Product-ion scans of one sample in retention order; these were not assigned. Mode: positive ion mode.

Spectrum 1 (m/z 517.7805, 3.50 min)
strong (>30%): 417.3555 416.3528
medium (5-30%): 255.2112 163.0604 145.0496 127.0391 115.0394
weak (<5%): 435.2733 418.3589 414.3347 398.3411 325.1123 295.1026 273.2211 259.0809 256.2121 241.0702 223.0598 161.1326 159.1172 147.1168 146.0529 133.0495 114.0913 109.0285 97.0289

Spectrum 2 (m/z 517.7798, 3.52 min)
strong (>30%): 416.3520
medium (5-30%): 417.3546 255.2096 163.0600 145.0496 133.0496 127.0391 115.0394
weak (<5%): 435.2729 418.3586 415.3378 414.3348 398.3427 325.1119 295.1015 273.2207 259.0811 256.2117 241.0704 223.0605 164.0635 161.1327 159.1156 147.1162 146.0522 114.0920 109.0291 97.0286

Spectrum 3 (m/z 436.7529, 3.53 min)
strong (>30%): 417.3554 416.3518
medium (5-30%): 418.3590 398.3423 273.2194 255.2098 163.0599 145.0493 127.0378
weak (<5%): 419.3561 415.3426 414.3351 399.3459 295.0993 274.2235 259.0810 256.2121 253.1961 241.0694 161.1324 159.1165 147.1163 145.1056 133.0480 126.1297 115.0385 114.0921 97.0293

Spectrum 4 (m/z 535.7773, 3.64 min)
strong (>30%): 535.7771
medium (5-30%): 527.2725 526.7744 457.7039 457.2058 430.3643
weak (<5%): 527.7687 479.1365 454.7508 431.3641 416.3468 255.2082 167.0707 163.0596 161.1318 133.0478 109.0281

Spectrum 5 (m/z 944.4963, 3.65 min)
strong (>30%): 944.4980
medium (5-30%): 942.4850 941.4706 940.4670

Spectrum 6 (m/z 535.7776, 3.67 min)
strong (>30%): 535.7782
medium (5-30%): 527.7640 527.2693 526.7726 457.7080 457.2014 430.3653 255.2074 187.0696 175.0768 167.0706 145.0510
weak (<5%): 416.3417

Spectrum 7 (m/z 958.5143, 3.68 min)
strong (>30%): 958.5138
medium (5-30%): 926.4819
weak (<5%): 929.5129

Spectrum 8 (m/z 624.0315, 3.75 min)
strong (>30%): 622.0289
medium (5-30%): 540.0048 477.9875
weak (<5%): 624.0313 558.0141 541.0046 475.9926 457.9830 455.9849 415.9701 413.9758 395.9633 393.9683 351.9609 333.9510 331.9536 329.9578 290.9263 289.9423 287.9455 267.9406 248.9807 247.9308 125.9931

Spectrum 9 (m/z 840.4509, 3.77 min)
strong (>30%): 840.4487
weak (<5%): 162.1283

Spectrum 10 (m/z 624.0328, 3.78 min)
strong (>30%): 622.0286
medium (5-30%): 558.0143 540.0051 477.9879
weak (<5%): 624.0358 559.0194 541.0073 475.9915 457.9809 455.9858 415.9723 413.9768 395.9654 393.9702 353.9576 352.9450 351.9608 331.9523 291.9354 290.9272 289.9428 274.9313 269.9359

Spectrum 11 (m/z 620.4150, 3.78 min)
strong (>30%): 558.0140 540.0058 477.9875
medium (5-30%): 620.4131 559.0221 541.0086 493.9991 475.9923 457.9817 455.9858 415.9720 414.9644 413.9736 411.9787 395.9714 393.9689 373.9625 353.9560 351.9591 333.9485 331.9549 329.9569 309.9501 292.9244 291.9392 290.9254 289.9432 269.9396

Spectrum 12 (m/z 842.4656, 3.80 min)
strong (>30%): 842.4662
medium (5-30%): 840.4489
weak (<5%): 528.7668 162.1300

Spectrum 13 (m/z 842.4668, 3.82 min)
strong (>30%): 842.4664
medium (5-30%): 840.4455
weak (<5%): 162.1272

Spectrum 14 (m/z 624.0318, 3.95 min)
strong (>30%): 622.0288
medium (5-30%): 540.0043
weak (<5%): 624.0331 558.0142 541.0092 477.9879 475.9921 457.9806 455.9848 415.9695 413.9752 393.9702 353.9541 351.9604 331.9530 290.9248 289.9421 287.9464 125.9913

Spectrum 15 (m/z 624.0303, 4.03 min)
strong (>30%): 622.0286
medium (5-30%): 540.0036 477.9898
weak (<5%): 624.0334 558.0151 541.0068 475.9913 457.9803 455.9847 415.9700 413.9754 393.9683 391.9723 353.9532 351.9591 331.9529 289.9427 269.9352 267.9406 245.9401 125.9919

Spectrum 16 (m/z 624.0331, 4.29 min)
strong (>30%): 622.0286
medium (5-30%): 558.0148 540.0054 477.9883
weak (<5%): 624.0328 541.0059 475.9905 457.9848 455.9867 415.9720 413.9767 393.9702 351.9579 331.9531 289.9412

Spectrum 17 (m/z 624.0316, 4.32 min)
strong (>30%): 622.0289
medium (5-30%): 558.0145 540.0040 477.9880 393.9683
weak (<5%): 624.0323 541.0089 478.9890 475.9924 457.9818 455.9847 415.9706 413.9778 391.9750 351.9591 331.9529 292.9232 290.9250 289.9423 287.9481 269.9359 125.9919

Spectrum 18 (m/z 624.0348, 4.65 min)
strong (>30%): 622.0294
medium (5-30%): 558.0146 540.0037
weak (<5%): 624.0321 541.0101 478.9876 477.9894 475.9904 455.9854 415.9704 413.9774 393.9688 371.9696 353.9552 351.9579 331.9525 290.9245 289.9432 287.9463

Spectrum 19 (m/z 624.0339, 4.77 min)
strong (>30%): 622.0289
medium (5-30%): 540.0043 477.9874
weak (<5%): 624.0309 558.0170 541.0037 475.9933 455.9875 415.9708 413.9780 411.9796 395.9688 393.9709 351.9590 331.9508 290.9263 289.9398 125.9914

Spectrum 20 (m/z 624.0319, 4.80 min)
strong (>30%): 622.0284
medium (5-30%): 540.0045 477.9885
weak (<5%): 624.0319 558.0161 541.0079 478.9839 475.9930 455.9857 415.9716 413.9760 393.9686 373.9662 353.9546 351.9594 331.9551 292.9206 289.9407 267.9440

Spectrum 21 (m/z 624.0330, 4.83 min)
strong (>30%): 622.0287
medium (5-30%): 540.0049 477.9872
weak (<5%): 624.0313 559.0194 558.0161 541.0049 475.9926 457.9812 455.9849 415.9704 413.9746 395.9657 393.9701 353.9544 351.9577 331.9529 329.9577 291.9359 290.9258 289.9438

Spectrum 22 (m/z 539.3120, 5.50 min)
strong (>30%): 483.2457 337.2730 146.9814
medium (5-30%): 539.3091 537.3034 484.2487 371.1816 359.2533 338.2740 241.1051 240.0989 184.0736 181.0285 161.1308 121.1003 104.1078

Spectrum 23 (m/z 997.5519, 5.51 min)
strong (>30%): 222.1119 184.0725
medium (5-30%): 997.5544 995.5433 542.3130 525.3129 524.3042 520.3396 337.2718 293.1872 249.0922 185.0775
weak (<5%): 531.3121 483.2478 294.1887

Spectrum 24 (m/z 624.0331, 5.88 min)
strong (>30%): 622.0285
medium (5-30%): 558.0129 540.0053 477.9892
weak (<5%): 624.0352 622.1501 541.0098 478.9870 475.9957 457.9803 455.9848 415.9727 413.9758 393.9710 351.9563 349.9644 333.9461 331.9531 329.9601 291.9376 289.9443 287.9431 269.9340 125.9907

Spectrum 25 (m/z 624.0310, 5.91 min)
strong (>30%): 622.0291
medium (5-30%): 540.0045 477.9889 475.9902
weak (<5%): 624.0300 558.0158 541.0071 478.9829 457.9857 455.9866 415.9707 413.9778 393.9690 391.9722 353.9529 351.9581 331.9538 309.9470 291.9356 290.9250 289.9436 269.9380 204.9766

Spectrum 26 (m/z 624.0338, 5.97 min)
strong (>30%): 622.0281
medium (5-30%): 558.0151 540.0065 477.9883
weak (<5%): 624.0305 541.0040 475.9920 457.9849 455.9861 415.9724 413.9763 393.9664 351.9610 349.9572 331.9518 329.9586 292.9228 291.9408 290.9253 289.9441 287.9487 269.9410 267.9436 247.9342 245.9372

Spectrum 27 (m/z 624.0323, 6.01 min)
strong (>30%): 622.0289
medium (5-30%): 558.0165 540.0067 477.9885
weak (<5%): 624.0312 541.0072 475.9921 457.9836 455.9867 415.9711 413.9753 395.9644 393.9695 354.9373 351.9582 334.9329 331.9509 309.9492 290.9249 289.9464 274.9336 269.9357

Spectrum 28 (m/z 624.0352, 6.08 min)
strong (>30%): 622.0299
medium (5-30%): 558.0137 540.0044 477.9883
weak (<5%): 624.0321 541.0074 475.9928 455.9862 415.9722 413.9785 393.9693 351.9590 331.9535 311.9461 291.9384 290.9265 289.9411 287.9482 274.9261 269.9381 245.9365 204.9748 125.9919

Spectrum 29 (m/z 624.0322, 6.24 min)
strong (>30%): 622.0288
medium (5-30%): 558.0147 540.0045 477.9877 393.9686
weak (<5%): 624.0342 559.0196 541.0057 478.9903 475.9920 457.9855 455.9861 415.9720 414.9586 413.9760 373.9629 353.9521 351.9586 333.9514 331.9532 289.9435 274.9329 269.9374 246.9166 204.9716

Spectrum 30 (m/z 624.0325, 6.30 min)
strong (>30%): 622.0292
medium (5-30%): 558.0150 540.0052 477.9872 475.9909 393.9680
weak (<5%): 624.0353 541.0100 457.9788 455.9849 415.9705 413.9772 395.9661 353.9541 351.9562 331.9532 311.9459 291.9380 290.9262 289.9444 287.9497 269.9383 191.9569

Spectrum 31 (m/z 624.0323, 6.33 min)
strong (>30%): 622.0291
medium (5-30%): 540.0053 475.9923
weak (<5%): 624.0355 558.0170 541.0102 477.9876 476.9951 457.9836 455.9851 415.9705 413.9785 393.9705 373.9664 371.9675 351.9599 331.9535 311.9459 290.9279 289.9425 269.9384 125.9910

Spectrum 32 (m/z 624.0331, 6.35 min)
strong (>30%): 622.0292
medium (5-30%): 558.0161 540.0036 477.9877
weak (<5%): 624.0292 541.0073 478.9890 475.9909 457.9840 455.9852 415.9715 413.9771 395.9688 393.9706 391.9778 352.9433 351.9619 331.9524 311.9490 309.9521 290.9256 289.9423 206.9709

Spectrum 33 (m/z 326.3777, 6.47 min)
strong (>30%): 326.3765
medium (5-30%): 186.2223

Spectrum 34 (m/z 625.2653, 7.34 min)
strong (>30%): 623.0301 622.0283
medium (5-30%): 541.0109 540.0057 477.9875 413.9795 393.9699 289.9434
weak (<5%): 625.2628 565.2419 558.0179 538.2574 476.9945 475.9890 457.9846 455.9849 415.9729 394.9675 391.9713 352.9399 351.9561 331.9524 290.9284 287.9477 274.9308 269.9384 248.9792 247.9356

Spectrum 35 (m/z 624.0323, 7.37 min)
strong (>30%): 622.0286
medium (5-30%): 558.0175 540.0053 477.9876
weak (<5%): 624.0283 541.0076 478.9862 475.9928 457.9842 455.9850 415.9708 413.9767 393.9689 351.9581 349.9640 333.9492 331.9546 291.9392 289.9404

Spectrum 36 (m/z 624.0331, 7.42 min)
strong (>30%): 622.0294
medium (5-30%): 558.0150 540.0042 477.9873 393.9692
weak (<5%): 624.0336 559.0186 541.0044 520.0071 478.9807 475.9924 457.9800 455.9874 415.9695 413.9739 353.9549 351.9567 331.9541 311.9505 309.9518 290.9227 289.9427 269.9349 125.9895

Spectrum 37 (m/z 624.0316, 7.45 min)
strong (>30%): 622.0290
medium (5-30%): 558.0154 540.0050 477.9885
weak (<5%): 624.0361 541.0033 475.9922 457.9800 455.9834 415.9729 413.9782 393.9690 391.9779 353.9532 352.9388 351.9618 333.9498 332.9360 331.9547 329.9539 311.9466 290.0051 289.9409 269.9362 267.9421 247.9317 125.9915

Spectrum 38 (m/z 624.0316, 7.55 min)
strong (>30%): 622.0288
medium (5-30%): 540.0036 477.9882
weak (<5%): 624.0361 558.0165 541.0078 478.9869 475.9938 457.9836 455.9879 415.9697 413.9758 393.9687 373.9665 353.9539 351.9581 331.9513 292.9234 291.9372 290.9288 289.9437 287.9476 269.9348 125.9885

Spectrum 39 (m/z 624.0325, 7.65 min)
strong (>30%): 622.0291
medium (5-30%): 558.0157 540.0045 477.9891
weak (<5%): 624.0302 541.0038 478.9943 475.9919 455.9854 415.9706 413.9754 393.9680 351.9574 331.9531 291.9378 289.9433 125.9906

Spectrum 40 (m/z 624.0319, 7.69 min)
strong (>30%): 622.0284
medium (5-30%): 621.2685 558.0139 540.0055 477.9873
weak (<5%): 624.0303 622.2704 593.2714 562.2493 561.2514 559.0175 541.0056 533.2484 475.9928 457.9844 455.9852 415.9739 413.9765 393.9695 353.9573 351.9588 331.9512 269.9346

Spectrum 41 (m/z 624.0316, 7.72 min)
strong (>30%): 622.0289
medium (5-30%): 540.0045 477.9880
weak (<5%): 624.0358 622.2704 621.2683 561.2455 558.0157 541.0077 475.9912 457.9794 455.9875 415.9701 413.9762 393.9675 331.9539 289.9382 287.9449

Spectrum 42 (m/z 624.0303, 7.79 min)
strong (>30%): 622.0286
medium (5-30%): 558.0144 540.0048 477.9883
weak (<5%): 624.0319 541.0122 475.9914 457.9860 455.9872 416.9529 415.9712 413.9755 393.9694 373.9641 351.9579 349.9616 331.9531 329.9641 290.9250 274.9355

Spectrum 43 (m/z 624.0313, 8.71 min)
strong (>30%): 622.0288
medium (5-30%): 540.0050 477.9891 393.9696
weak (<5%): 624.0309 558.0137 541.0076 475.9915 457.9843 455.9882 415.9735 413.9762 411.9879 395.9712 353.9547 351.9632 333.9461 331.9528 329.9550 291.9402 290.9262 289.9438

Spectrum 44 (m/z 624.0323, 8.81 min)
strong (>30%): 622.0285
medium (5-30%): 558.0155 540.0051
weak (<5%): 624.0303 559.0165 541.0086 477.9865 475.9917 457.9815 455.9861 415.9737 413.9753 393.9685 353.9535 351.9570 349.9615 331.9559 329.9585 291.9344 289.9397

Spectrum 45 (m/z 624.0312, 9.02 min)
strong (>30%): 622.0285
medium (5-30%): 540.0056 477.9896 475.9904 455.9864 413.9749
weak (<5%): 624.0340 558.0159 541.0078 478.9734 457.9825 415.9740 395.9585 393.9690 352.9398 351.9610 333.9496 331.9567 329.9580 311.9458 292.9245 291.9368 290.9268 289.9426 274.9287 271.9281 269.9358 186.9648

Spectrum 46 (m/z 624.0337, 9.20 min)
strong (>30%): 622.0297
medium (5-30%): 624.0333 558.0142 540.0047 477.9875 455.9885
weak (<5%): 542.0073 541.0037 494.0022 478.9931 475.9955 457.9810 415.9722 413.9767 393.9694 353.9553 351.9574 333.9474 331.9531 311.9466 291.9376 290.9270 287.9463 269.9387 267.9413 248.9143 227.9320 125.9907

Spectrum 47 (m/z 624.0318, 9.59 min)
strong (>30%): 622.0278
medium (5-30%): 558.0145 540.0054 477.9902
weak (<5%): 624.0345 541.0125 478.9800 475.9908 455.9826 415.9731 413.9775 394.9751 393.9698 371.9643 351.9561 331.9534 291.9383 289.9436 125.9937

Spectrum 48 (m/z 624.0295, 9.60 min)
strong (>30%): 622.0298
medium (5-30%): 558.0146 540.0063 477.9915 475.9939
weak (<5%): 624.0282 621.4086 559.0182 542.0110 541.0066 495.9894 455.9861 416.9488 415.9689 411.9762 395.9655 393.9706 371.9609 353.9534 351.9581 331.9540 291.9386 290.9268 289.9396 269.9373 248.9821

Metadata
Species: Solanum lycopersicum
Acquired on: maXis
Study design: Untargeted LC-MS/MS metabolomics of dissected aerial tissues (leaf, stem, flower, fruit, petiole) of tomato, pepper and Bluewitch nightshade plants, to map metabolite distribution across plant parts for 3D imaging. Tissue types are compared within each species.
Preparation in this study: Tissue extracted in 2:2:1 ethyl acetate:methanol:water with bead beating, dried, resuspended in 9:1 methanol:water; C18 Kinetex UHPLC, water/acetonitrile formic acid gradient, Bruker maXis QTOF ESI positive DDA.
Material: petiole
Method: maXis QTOF, C18, positive mode
Data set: 3D Nightshade MaXis
